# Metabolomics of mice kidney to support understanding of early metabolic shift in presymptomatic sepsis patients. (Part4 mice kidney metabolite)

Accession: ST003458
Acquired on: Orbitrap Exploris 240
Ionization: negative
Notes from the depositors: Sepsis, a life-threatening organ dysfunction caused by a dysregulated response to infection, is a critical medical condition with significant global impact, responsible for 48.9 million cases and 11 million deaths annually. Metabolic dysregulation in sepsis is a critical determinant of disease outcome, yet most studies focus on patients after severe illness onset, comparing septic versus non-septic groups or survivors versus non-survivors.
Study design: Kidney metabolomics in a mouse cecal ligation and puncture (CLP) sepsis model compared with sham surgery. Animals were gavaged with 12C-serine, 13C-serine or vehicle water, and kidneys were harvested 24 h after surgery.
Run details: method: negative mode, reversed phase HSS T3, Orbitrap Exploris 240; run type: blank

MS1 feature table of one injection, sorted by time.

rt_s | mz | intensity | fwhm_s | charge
465 | 327.164 | 3.6e4 | 4 | -
465 | 588.897 | 2.4e4 | 12 | -
466 | 198.932 | 5.3e4 | 17 | -
466 | 142.929 | 4.5e4 | 41 | -
466 | 222.841 | 4.0e4 | 24 | -
466 | 442.167 | 3.2e4 | 19 | -
466 | 199.851 | 3.2e4 | 16 | -
466 | 380.922 | 3.1e4 | 11 | -
466 | 159.947 | 2.9e4 | 13 | -
466 | 216.870 | 2.7e4 | 5 | -
466 | 340.203 | 2.6e4 | 10 | -
466 | 116.921 | 2.6e4 | 7 | -
466 | 673.742 | 2.4e4 | 8 | -
467 | 253.145 | 8.2e4 | 3 | -
467 | 678.797 | 4.1e4 | 17 | -
467 | 321.872 | 3.2e4 | 20 | -
467 | 305.870 | 2.9e4 | 42 | -
467 | 766.695 | 2.8e4 | 9 | -
467 | 227.901 | 2.5e4 | 8 | -
467 | 219.952 | 6.9e4 | 32 | -
467 | 166.051 | 2.9e4 | 5 | -
468 | 756.740 | 3.3e4 | 20 | -
468 | 248.922 | 2.7e4 | 9 | -
469 | 343.893 | 3.5e4 | 32 | -
469 | 328.891 | 2.8e4 | 29 | -
469 | 474.192 | 2.7e4 | 5 | -
469 | 179.903 | 2.5e4 | 5 | -
469 | 690.750 | 3.6e4 | 10 | -
469 | 489.825 | 3.6e4 | 41 | -
469 | 203.074 | 2.6e4 | 12 | -
469 | 348.839 | 2.6e4 | 6 | -
469 | 306.908 | 2.5e4 | 9 | -
469 | 477.778 | 2.4e4 | 9 | -
469 | 129.056 | 2.4e4 | 11 | -
469 | 562.778 | 2.4e4 | 4 | -
470 | 355.158 | 3.4e4 | 18 | -
470 | 87.925 | 2.9e4 | 17 | -
470 | 266.919 | 2.7e4 | 28 | -
471 | 201.867 | 3.6e4 | 17 | -
471 | 278.890 | 3.1e4 | 24 | -
471 | 270.971 | 2.9e4 | 12 | -
471 | 235.827 | 2.6e4 | 8 | -
471 | 229.144 | 1.1e5 | 3 | -
471 | 315.229 | 6.7e4 | 3 | -
471 | 494.815 | 2.9e4 | 33 | -
471 | 260.902 | 2.8e4 | 5 | -
471 | 483.792 | 2.8e4 | 10 | -
471 | 161.046 | 2.6e4 | 8 | -
472 | 738.766 | 4.3e4 | 29 | -
472 | 793.690 | 3.2e4 | 5 | -
472 | 744.784 | 2.8e4 | 24 | -
473 | 598.854 | 4.9e4 | 60 | -
473 | 162.934 | 3.2e4 | 8 | -
473 | 256.921 | 2.9e4 | 36 | -
473 | 532.789 | 2.6e4 | 6 | -
473 | 132.923 | 2.6e4 | 11 | -
473 | 588.899 | 2.5e4 | 3 | -
473 | 411.881 | 5.3e4 | 72 | -
473 | 338.874 | 3.5e4 | 24 | -
473 | 302.874 | 3.4e4 | 12 | -
473 | 418.845 | 3.1e4 | 7 | -
473 | 538.826 | 2.6e4 | 12 | -
474 | 315.181 | 9.4e4 | 3 | -
474 | 533.774 | 7.8e4 | 74 | -
474 | 174.951 | 6.9e4 | 4 | -
474 | 470.838 | 6.3e4 | 28 | -
474 | 511.827 | 4.3e4 | 24 | -
474 | 147.942 | 3.0e4 | 46 | -
474 | 451.808 | 2.9e4 | 10 | -
474 | 285.940 | 2.9e4 | 7 | -
474 | 187.936 | 2.6e4 | 14 | -
474 | 175.910 | 2.5e4 | 5 | -
475 | 420.250 | 1.1e5 | 3 | -
475 | 582.881 | 4.3e4 | 35 | -
475 | 341.179 | 4.3e4 | 3 | -
475 | 288.936 | 2.8e4 | 7 | -
475 | 355.850 | 2.7e4 | 7 | -
475 | 157.863 | 2.4e4 | 6 | -
475 | 573.788 | 2.4e4 | 5 | -
475 | 262.858 | 2.4e4 | 9 | -
475 | 176.949 | 2.9e4 | 16 | -
475 | 181.908 | 2.4e4 | 5 | -
476 | 473.836 | 5.9e4 | 85 | -
476 | 312.172 | 3.8e4 | 21 | -
476 | 75.009 | 3.5e4 | 10 | -
477 | 316.948 | 1.2e5 | 91 | -
477 | 219.951 | 7.1e4 | 13 | -
477 | 297.925 | 3.8e4 | 31 | -
477 | 406.862 | 3.6e4 | 20 | -
477 | 121.913 | 3.4e4 | 34 | -
477 | 390.873 | 3.3e4 | 9 | -
477 | 223.134 | 8.6e4 | 3 | -
477 | 601.762 | 7.0e4 | 60 | -
477 | 441.047 | 4.4e4 | 3 | -
477 | 544.819 | 4.3e4 | 53 | -
477 | 141.936 | 3.2e4 | 37 | -
477 | 425.170 | 3.0e4 | 12 | -
477 | 305.870 | 2.5e4 | 11 | -
478 | 239.067 | 1.2e5 | 3 | -
478 | 418.041 | 1.1e5 | 3 | -
